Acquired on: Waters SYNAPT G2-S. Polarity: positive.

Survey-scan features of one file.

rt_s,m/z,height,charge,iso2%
1115,731.530,5.6e2,-,-
1115,839.632,5.4e2,-,-
1115,313.271,5.4e2,-,-
1115,763.550,5.3e2,-,-
1115,752.636,5.3e2,-,-
1115,776.578,5.1e2,-,-
1115,379.194,4.6e2,-,-
1115,644.454,4.1e2,-,-
1118,504.108,1.4e3,-,-
1118,237.235,1.2e3,-,-
1118,277.190,9.5e2,-,-
1118,251.047,8.6e2,-,-
1118,751.512,7.4e2,-,-
1118,313.321,7.2e2,-,-
1118,690.195,7.2e2,-,-
1118,831.692,6.7e2,-,-
1118,370.386,4.4e2,-,-
1123,613.181,5.2e3,1,-
1123,779.143,2.2e3,-,-
1123,388.389,1.2e3,-,-
1123,124.087,1.2e3,-,-
1123,327.380,1.2e3,-,-
1123,608.378,1.0e3,-,-
1123,788.614,1.0e3,-,-
1123,520.337,8.8e2,-,-
1123,228.102,8.4e2,-,-
1123,848.766,6.2e2,-,-
1123,815.659,5.7e2,-,-
1123,793.672,5.0e2,-,-
1123,665.468,4.8e2,-,-
1123,236.165,4.8e2,-,-
1123,814.640,4.5e2,-,-
1123,751.536,4.3e2,-,-
1127,723.508,1.6e3,-,-
1127,538.154,1.6e3,-,-
1127,476.305,1.1e3,-,-
1127,431.090,8.9e2,-,-
1127,311.294,8.7e2,-,-
1127,621.394,7.1e2,-,-
1127,149.061,6.7e2,-,-
